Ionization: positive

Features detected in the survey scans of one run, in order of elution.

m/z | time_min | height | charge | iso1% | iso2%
268.253 | 17.01 | 5.3e1 | - | - | -
175.146 | 17.01 | 4.5e1 | - | - | -
240.226 | 17.01 | 4.5e1 | - | - | -
649.595 | 17.01 | 8.3e1 | - | - | -
602.523 | 17.01 | 4.4e1 | - | - | -
212.195 | 17.01 | 3.7e1 | - | - | -
149.027 | 17.01 | 1.7e1 | - | - | -
593.374 | 17.02 | 4.1e1 | - | - | -
654.515 | 17.02 | 2.7e1 | - | - | -
628.519 | 17.04 | 4.7e1 | - | - | -
702.626 | 17.04 | 4.4e1 | - | - | -
657.554 | 17.04 | 4.0e1 | - | - | -
667.564 | 17.04 | 3.6e1 | - | - | -
643.538 | 17.04 | 3.3e1 | - | - | -
961.489 | 17.04 | 3.2e1 | - | - | -
640.641 | 17.04 | 2.5e1 | - | - | -
457.296 | 17.04 | 2.5e1 | - | - | -
635.570 | 17.05 | 7.0e1 | - | - | -
550.491 | 17.05 | 6.7e1 | - | - | -
614.508 | 17.05 | 6.0e1 | - | - | -
704.642 | 17.05 | 4.5e1 | - | - | -
659.565 | 17.05 | 3.8e1 | - | - | -
703.630 | 17.05 | 3.5e1 | - | - | -
514.482 | 17.05 | 3.4e1 | - | - | -
572.465 | 17.05 | 3.4e1 | - | - | -
558.463 | 17.05 | 3.1e1 | - | - | -
391.262 | 17.05 | 3.1e1 | - | - | -
506.424 | 17.05 | 2.6e1 | - | - | -
604.524 | 17.06 | 7.6e1 | - | - | -
616.527 | 17.06 | 7.0e1 | - | - | -
568.540 | 17.06 | 6.9e1 | - | - | -
672.591 | 17.06 | 5.6e1 | - | - | -
716.638 | 17.06 | 4.0e1 | - | - | -
586.488 | 17.06 | 3.9e1 | - | - | -
584.567 | 17.06 | 3.7e1 | - | - | -
714.629 | 17.06 | 3.6e1 | - | - | -
491.388 | 17.06 | 1.9e1 | - | - | -
664.618 | 17.06 | 7.8e1 | - | - | -
552.511 | 17.06 | 7.8e1 | - | - | -
619.543 | 17.06 | 5.8e1 | - | - | -
642.540 | 17.06 | 5.6e1 | - | - | -
708.650 | 17.06 | 4.7e1 | - | - | -
563.486 | 17.06 | 4.5e1 | - | - | -
527.495 | 17.06 | 2.8e1 | - | - | -
535.459 | 17.06 | 2.8e1 | - | - | -
215.124 | 17.06 | 2.6e1 | - | - | -
530.411 | 17.06 | 1.9e1 | - | - | -
650.602 | 17.07 | 8.5e1 | - | - | -
630.543 | 17.07 | 7.7e1 | - | - | -
652.602 | 17.07 | 7.6e1 | - | - | -
590.518 | 17.07 | 7.4e1 | - | - | -
588.501 | 17.07 | 7.0e1 | - | - | -
554.512 | 17.07 | 6.8e1 | - | - | -
591.512 | 17.07 | 6.0e1 | - | - | -
637.583 | 17.07 | 5.9e1 | - | - | -
524.484 | 17.07 | 5.8e1 | - | - | -
510.469 | 17.07 | 4.0e1 | - | - | -
742.662 | 17.07 | 2.7e1 | - | - | -
545.439 | 17.07 | 2.3e1 | - | - | -
197.973 | 17.07 | 2.0e1 | - | - | -
706.630 | 17.08 | 6.0e1 | - | - | -
651.588 | 17.08 | 5.7e1 | - | - | -
716.651 | 17.08 | 4.3e1 | - | - | -
561.466 | 17.08 | 3.9e1 | - | - | -
229.132 | 17.08 | 3.5e1 | - | - | -
519.423 | 17.08 | 2.1e1 | - | - | -
694.444 | 17.09 | 8.3e1 | - | - | -
595.541 | 17.09 | 6.1e1 | - | - | -
540.501 | 17.09 | 5.7e1 | - | - | -
273.157 | 17.09 | 4.2e1 | - | - | -
611.569 | 17.09 | 4.0e1 | - | - | -
539.488 | 17.09 | 3.7e1 | - | - | -
542.516 | 17.09 | 2.7e1 | - | - | -
393.282 | 17.09 | 1.9e1 | - | - | -
670.579 | 17.10 | 6.1e1 | - | - | -
413.237 | 17.10 | 6.1e1 | - | - | -
567.520 | 17.10 | 5.1e1 | - | - | -
732.666 | 17.10 | 3.6e1 | - | - | -
102.132 | 17.10 | 3.5e1 | - | - | -
736.484 | 17.10 | 2.8e1 | - | - | -
731.648 | 17.10 | 2.5e1 | - | - | -
326.861 | 17.10 | 1.9e1 | - | - | -
462.824 | 17.10 | 1.7e1 | - | - | -
747.705 | 17.10 | 1.5e1 | - | - | -
658.576 | 17.11 | 6.6e1 | - | - | -
690.613 | 17.11 | 6.1e1 | - | - | -
548.469 | 17.11 | 5.8e1 | - | - | -
695.459 | 17.11 | 5.2e1 | - | - | -
553.500 | 17.11 | 4.5e1 | - | - | -
615.506 | 17.11 | 4.5e1 | - | - | -
601.496 | 17.11 | 4.1e1 | - | - | -
532.436 | 17.11 | 3.3e1 | - | - | -
401.913 | 17.11 | 2.8e1 | - | - | -
623.570 | 17.12 | 6.6e1 | - | - | -
540.496 | 17.12 | 5.7e1 | - | - | -
551.485 | 17.12 | 4.6e1 | - | - | -
748.459 | 17.12 | 4.0e1 | - | - | -
736.469 | 17.12 | 3.8e1 | - | - | -
570.559 | 17.12 | 3.7e1 | - | - | -
597.564 | 17.12 | 3.7e1 | - | - | -
570.433 | 17.12 | 2.9e1 | - | - | -
471.304 | 17.12 | 2.4e1 | - | - | -
713.621 | 17.12 | 1.9e1 | - | - | -
638.594 | 17.12 | 8.5e1 | - | - | -
622.388 | 17.12 | 3.3e1 | - | - | -
519.428 | 17.12 | 2.6e1 | - | - | -
484.451 | 17.12 | 2.4e1 | - | - | -
729.641 | 17.12 | 1.9e1 | - | - | -
607.543 | 17.13 | 7.6e1 | - | - | -
645.553 | 17.13 | 5.5e1 | - | - | -
524.475 | 17.13 | 5.4e1 | - | - | -
563.475 | 17.13 | 5.2e1 | - | - | -
443.289 | 17.13 | 5.0e1 | - | - | -
508.444 | 17.13 | 4.7e1 | - | - | -
725.629 | 17.13 | 2.1e1 | - | - | -
609.563 | 17.14 | 7.3e1 | - | - | -
734.667 | 17.14 | 5.0e1 | - | - | -
627.496 | 17.14 | 3.7e1 | - | - | -
523.457 | 17.14 | 3.0e1 | - | - | -
733.653 | 17.14 | 2.7e1 | - | - | -
729.608 | 17.14 | 2.7e1 | - | - | -
602.510 | 17.15 | 8.1e1 | - | - | -
581.528 | 17.15 | 6.8e1 | - | - | -
684.583 | 17.15 | 4.8e1 | - | - | -
684.147 | 17.15 | 4.8e1 | - | - | -
653.603 | 17.15 | 4.3e1 | - | - | -
496.449 | 17.15 | 3.5e1 | - | - | -
712.600 | 17.15 | 2.8e1 | - | - | -
782.676 | 17.15 | 1.8e1 | - | - | -
588.492 | 17.16 | 6.3e1 | - | - | -
524.480 | 17.16 | 5.5e1 | - | - | -
526.496 | 17.16 | 5.2e1 | - | - | -
698.588 | 17.16 | 5.1e1 | - | - | -
677.603 | 17.16 | 4.4e1 | - | - | -
532.436 | 17.16 | 3.7e1 | - | - | -
304.961 | 17.16 | 3.6e1 | - | - | -
182.188 | 17.16 | 3.1e1 | - | - | -
736.636 | 17.16 | 2.8e1 | - | - | -
186.146 | 17.16 | 1.8e1 | - | - | -
560.470 | 17.17 | 5.0e1 | - | - | -
657.549 | 17.17 | 4.9e1 | - | - | -
556.531 | 17.17 | 3.8e1 | - | - | -
498.460 | 17.17 | 3.6e1 | - | - | -
697.577 | 17.17 | 3.3e1 | - | - | -
500.469 | 17.17 | 1.8e1 | - | - | -
626.543 | 17.17 | 6.5e1 | - | - | -
565.503 | 17.17 | 5.9e1 | - | - | -
642.530 | 17.17 | 5.3e1 | - | - | -
522.463 | 17.17 | 5.2e1 | - | - | -
654.557 | 17.17 | 4.6e1 | - | - | -
685.144 | 17.17 | 3.5e1 | - | - | -
579.523 | 17.18 | 6.0e1 | - | - | -
574.478 | 17.18 | 5.8e1 | - | - | -
601.492 | 17.18 | 5.1e1 | - | - | -
539.482 | 17.18 | 4.2e1 | - | - | -
215.118 | 17.18 | 2.9e1 | - | - | -
785.657 | 17.18 | 1.6e1 | - | - | -
462.823 | 17.18 | 1.5e1 | - | - | -
149.932 | 17.18 | 1.4e1 | - | - | -
554.514 | 17.19 | 8.0e1 | 1 | 47 | -
630.530 | 17.19 | 7.7e1 | - | - | -
617.527 | 17.19 | 6.0e1 | - | - | -
603.514 | 17.19 | 5.8e1 | - | - | -
661.587 | 17.19 | 5.7e1 | - | - | -
553.510 | 17.19 | 4.9e1 | - | - | -
391.268 | 17.19 | 2.2e1 | - | - | -
170.097 | 17.19 | 1.5e1 | - | - | -
430.888 | 17.20 | 5.3e1 | - | - | -
563.478 | 17.20 | 5.2e1 | - | - | -
730.641 | 17.20 | 4.7e1 | - | - | -
273.152 | 17.20 | 4.5e1 | - | - | -
546.459 | 17.20 | 4.1e1 | - | - | -
535.451 | 17.20 | 3.8e1 | - | - | -
399.291 | 17.20 | 3.1e1 | - | - | -
514.502 | 17.20 | 2.5e1 | - | - | -
511.465 | 17.20 | 2.3e1 | - | - | -
365.870 | 17.20 | 1.9e1 | - | - | -
585.571 | 17.20 | 1.4e1 | - | - | -
644.545 | 17.21 | 7.6e1 | - | - | -
694.618 | 17.21 | 7.5e1 | - | - | -
688.609 | 17.21 | 6.8e1 | - | - | -
643.539 | 17.21 | 5.4e1 | - | - | -
469.896 | 17.21 | 3.3e1 | - | - | -
559.449 | 17.21 | 2.9e1 | - | - | -
544.432 | 17.21 | 2.7e1 | - | - | -
749.639 | 17.21 | 2.4e1 | - | - | -
605.853 | 17.21 | 2.0e1 | - | - | -
597.449 | 17.21 | 2.0e1 | - | - | -
550.487 | 17.22 | 8.2e1 | - | - | -
652.601 | 17.22 | 7.7e1 | - | - | -
635.578 | 17.22 | 6.3e1 | - | - | -
443.296 | 17.22 | 5.0e1 | - | - | -
696.622 | 17.22 | 4.7e1 | - | - | -
679.643 | 17.22 | 4.1e1 | - | - | -
587.481 | 17.22 | 3.9e1 | - | - | -
680.615 | 17.23 | 7.5e1 | - | - | -
554.521 | 17.23 | 7.3e1 | - | - | -
579.514 | 17.23 | 7.2e1 | - | - | -
569.535 | 17.23 | 3.5e1 | - | - | -
719.665 | 17.23 | 2.8e1 | - | - | -
509.437 | 17.23 | 2.4e1 | - | - | -
505.401 | 17.23 | 2.0e1 | - | - | -
103.960 | 17.23 | 1.6e1 | - | - | -
678.615 | 17.23 | 8.4e1 | - | - | -
538.490 | 17.23 | 7.1e1 | - | - | -
588.501 | 17.23 | 6.5e1 | - | - | -
524.475 | 17.23 | 6.1e1 | - | - | -
614.504 | 17.23 | 5.3e1 | - | - | -
549.471 | 17.23 | 4.7e1 | - | - | -
689.600 | 17.23 | 4.6e1 | - | - | -
572.467 | 17.23 | 4.1e1 | - | - | -
712.601 | 17.23 | 3.8e1 | - | - | -
623.386 | 17.23 | 3.4e1 | - | - | -
326.861 | 17.23 | 2.7e1 | - | - | -
482.430 | 17.23 | 2.4e1 | - | - | -
859.542 | 17.23 | 2.0e1 | - | - | -
649.581 | 17.24 | 7.1e1 | - | - | -
595.543 | 17.24 | 7.1e1 | - | - | -
700.592 | 17.24 | 6.0e1 | - | - | -
413.247 | 17.24 | 5.4e1 | - | - | -
531.363 | 17.24 | 5.1e1 | - | - | -
567.519 | 17.24 | 4.9e1 | - | - | -
534.451 | 17.24 | 4.4e1 | - | - | -
724.618 | 17.24 | 3.7e1 | 1 | 61 | -
102.134 | 17.24 | 3.4e1 | - | - | -
748.653 | 17.24 | 3.0e1 | - | - | -
497.450 | 17.24 | 1.7e1 | - | - | -
658.563 | 17.25 | 8.2e1 | - | - | -
607.543 | 17.25 | 7.5e1 | - | - | -
562.484 | 17.25 | 7.0e1 | - | - | -
616.531 | 17.25 | 6.7e1 | - | - | -
144.984 | 17.25 | 6.4e1 | - | - | -
573.460 | 17.25 | 4.4e1 | - | - | -
699.597 | 17.25 | 3.0e1 | - | - | -
444.303 | 17.25 | 1.6e1 | - | - | -
728.632 | 17.26 | 4.1e1 | - | - | -
709.656 | 17.26 | 2.9e1 | - | - | -
575.359 | 17.26 | 2.8e1 | - | - | -
678.622 | 17.27 | 8.1e1 | - | - | -
631.540 | 17.27 | 6.3e1 | - | - | -
537.483 | 17.27 | 3.8e1 | - | - | -
545.433 | 17.27 | 2.6e1 | - | - | -
784.646 | 17.27 | 1.9e1 | - | - | -
540.505 | 17.28 | 7.2e1 | - | - | -
656.559 | 17.28 | 6.1e1 | - | - | -
659.567 | 17.28 | 5.8e1 | - | - | -
534.463 | 17.28 | 4.9e1 | - | - | -
623.372 | 17.28 | 3.7e1 | - | - | -
498.863 | 17.28 | 3.5e1 | - | - | -
401.916 | 17.28 | 2.8e1 | - | - | -
616.521 | 17.28 | 7.5e1 | - | - | -
633.556 | 17.28 | 7.2e1 | - | - | -
623.572 | 17.28 | 7.0e1 | - | - | -
546.466 | 17.28 | 4.4e1 | - | - | -
703.621 | 17.28 | 3.6e1 | - | - | -
738.640 | 17.28 | 2.8e1 | - | - | -
518.435 | 17.28 | 2.7e1 | - | - | -
727.607 | 17.28 | 2.2e1 | - | - | -
516.412 | 17.28 | 2.1e1 | - | - | -
652.606 | 17.29 | 7.9e1 | - | - | -
635.571 | 17.29 | 7.1e1 | - | - | -
602.515 | 17.29 | 6.4e1 | - | - | -
565.495 | 17.29 | 5.3e1 | - | - | -
561.465 | 17.29 | 5.2e1 | - | - | -
589.489 | 17.29 | 4.7e1 | - | - | -
575.481 | 17.29 | 4.5e1 | - | - | -
643.525 | 17.29 | 4.1e1 | - | - | -
521.448 | 17.29 | 3.2e1 | - | - | -
339.320 | 17.29 | 2.9e1 | - | - | -
542.531 | 17.29 | 2.6e1 | - | - | -
751.453 | 17.29 | 2.3e1 | - | - | -
647.565 | 17.30 | 8.2e1 | - | - | -
690.620 | 17.30 | 7.9e1 | - | - | -
577.501 | 17.30 | 5.4e1 | - | - | -
146.982 | 17.30 | 3.2e1 | - | - | -
756.655 | 17.30 | 2.7e1 | - | - | -
575.370 | 17.30 | 2.3e1 | - | - | -
530.805 | 17.30 | 2.1e1 | - | - | -
730.627 | 17.31 | 5.8e1 | - | - | -
656.543 | 17.31 | 5.0e1 | - | - | -
496.462 | 17.31 | 3.4e1 | - | - | -
774.688 | 17.31 | 2.1e1 | - | - | -
739.656 | 17.31 | 2.0e1 | - | - | -
517.410 | 17.31 | 1.8e1 | - | - | -
538.495 | 17.32 | 7.8e1 | 1 | 51 | -
655.542 | 17.32 | 3.5e1 | - | - | -
229.134 | 17.32 | 3.0e1 | - | - | -
614.515 | 17.33 | 6.4e1 | - | - | -
670.568 | 17.33 | 6.0e1 | - | - | -
702.624 | 17.33 | 5.9e1 | - | - | -
560.472 | 17.33 | 4.9e1 | - | - | -
586.478 | 17.33 | 4.5e1 | - | - | -
569.536 | 17.33 | 4.3e1 | - | - | -
605.524 | 17.34 | 7.1e1 | - | - | -
710.610 | 17.34 | 4.4e1 | - | - | -
677.603 | 17.34 | 4.0e1 | - | - | -
102.130 | 17.34 | 3.3e1 | - | - | -
537.875 | 17.34 | 3.1e1 | - | - | -
507.425 | 17.34 | 2.3e1 | - | - | -
773.602 | 17.34 | 1.6e1 | - | - | -
617.529 | 17.34 | 6.9e1 | - | - | -
621.558 | 17.34 | 6.4e1 | - | - | -
581.528 | 17.34 | 6.2e1 | - | - | -
570.538 | 17.34 | 4.2e1 | - | - | -
641.517 | 17.34 | 3.8e1 | - | - | -
748.674 | 17.34 | 3.3e1 | - | - | -
427.270 | 17.34 | 1.7e1 | - | - | -
690.634 | 17.35 | 6.7e1 | - | - | -
708.638 | 17.35 | 6.3e1 | - | - | -
430.889 | 17.35 | 6.2e1 | - | - | -
666.631 | 17.35 | 5.9e1 | - | - | -
657.556 | 17.35 | 4.6e1 | - | - | -
510.467 | 17.35 | 4.4e1 | - | - | -
469.894 | 17.35 | 3.7e1 | - | - | -
535.457 | 17.35 | 3.6e1 | - | - | -
456.281 | 17.35 | 1.9e1 | - | - | -
339.332 | 17.35 | 1.9e1 | - | - | -
609.561 | 17.36 | 6.8e1 | - | - | -
642.544 | 17.36 | 5.1e1 | - | - | -
587.483 | 17.36 | 4.2e1 | - | - | -
537.473 | 17.36 | 4.1e1 | - | - | -
740.634 | 17.36 | 2.8e1 | - | - | -
355.264 | 17.36 | 1.5e1 | - | - | -
552.500 | 17.37 | 8.2e1 | - | - | -
628.531 | 17.37 | 7.0e1 | - | - | -
694.608 | 17.37 | 6.2e1 | - | - | -
686.597 | 17.37 | 5.7e1 | - | - | -
413.250 | 17.37 | 5.3e1 | - | - | -
685.578 | 17.37 | 3.6e1 | - | - | -
229.130 | 17.37 | 3.2e1 | - | - | -
717.637 | 17.37 | 3.1e1 | - | - | -
215.124 | 17.37 | 2.8e1 | - | - | -
538.487 | 17.38 | 7.1e1 | - | - | -
548.472 | 17.38 | 6.1e1 | - | - | -
273.157 | 17.38 | 4.7e1 | - | - | -
651.601 | 17.38 | 4.4e1 | - | - | -
541.511 | 17.38 | 3.4e1 | - | - | -
487.329 | 17.38 | 2.8e1 | - | - | -
530.425 | 17.38 | 2.6e1 | - | - | -
639.493 | 17.38 | 2.1e1 | - | - | -
499.454 | 17.38 | 1.4e1 | - | - | -
659.567 | 17.39 | 5.4e1 | - | - | -
683.567 | 17.39 | 4.2e1 | - | - | -
443.297 | 17.39 | 3.0e1 | - | - | -
593.527 | 17.39 | 6.7e1 | - | - | -
579.509 | 17.39 | 6.3e1 | - | - | -
352.341 | 17.39 | 4.6e1 | - | - | -
546.461 | 17.39 | 4.1e1 | - | - | -
197.974 | 17.39 | 2.2e1 | - | - | -
584.554 | 17.40 | 4.3e1 | - | - | -
506.429 | 17.40 | 3.9e1 | - | - | -
556.545 | 17.40 | 3.4e1 | - | - | -
455.281 | 17.40 | 3.3e1 | - | - | -
102.094 | 17.40 | 3.0e1 | - | - | -
796.679 | 17.40 | 2.0e1 | - | - | -
720.648 | 17.41 | 5.5e1 | - | - | -
716.642 | 17.41 | 5.2e1 | - | - | -
520.445 | 17.41 | 4.4e1 | - | - | -
726.604 | 17.41 | 2.6e1 | - | - | -
702.812 | 17.41 | 1.5e1 | - | - | -
630.536 | 17.42 | 7.9e1 | - | - | -
619.542 | 17.42 | 7.8e1 | - | - | -
633.556 | 17.42 | 7.5e1 | - | - | -
617.515 | 17.42 | 6.0e1 | - | - | -
758.659 | 17.42 | 2.8e1 | - | - | -
511.467 | 17.42 | 2.7e1 | - | - | -
487.336 | 17.42 | 2.5e1 | - | - | -
492.421 | 17.42 | 2.4e1 | - | - | -
657.546 | 17.43 | 5.0e1 | - | - | -
670.571 | 17.43 | 4.9e1 | - | - | -
553.503 | 17.43 | 4.7e1 | - | - | -
534.455 | 17.43 | 4.7e1 | - | - | -
572.469 | 17.43 | 4.5e1 | - | - | -
693.633 | 17.43 | 3.9e1 | - | - | -
556.532 | 17.43 | 3.8e1 | - | - | -
521.435 | 17.43 | 3.0e1 | - | - | -
124.086 | 17.43 | 1.7e1 | - | - | -
672.579 | 17.44 | 6.7e1 | - | - | -
621.565 | 17.44 | 6.6e1 | - | - | -
792.494 | 17.44 | 4.2e1 | 1 | 78 | -
823.495 | 17.44 | 3.9e1 | - | - | -
730.637 | 17.44 | 3.8e1 | - | - | -
537.874 | 17.44 | 2.1e1 | - | - | -
517.408 | 17.44 | 1.9e1 | - | - | -
658.565 | 17.45 | 7.5e1 | - | - | -
649.578 | 17.45 | 6.5e1 | - | - | -
645.550 | 17.45 | 5.9e1 | - | - | -
563.484 | 17.45 | 5.7e1 | - | - | -
677.606 | 17.45 | 4.9e1 | - | - | -
561.472 | 17.45 | 4.5e1 | - | - | -
215.121 | 17.45 | 2.5e1 | - | - | -
616.524 | 17.45 | 7.4e1 | - | - | -
661.578 | 17.45 | 6.1e1 | - | - | -
574.484 | 17.45 | 5.9e1 | - | - | -
718.632 | 17.45 | 5.7e1 | - | - | -
670.563 | 17.45 | 5.5e1 | - | - | -
129.990 | 17.45 | 5.5e1 | - | - | -
1022.554 | 17.45 | 3.5e1 | - | - | -
495.441 | 17.45 | 2.0e1 | - | - | -
550.491 | 17.46 | 7.6e1 | - | - | -
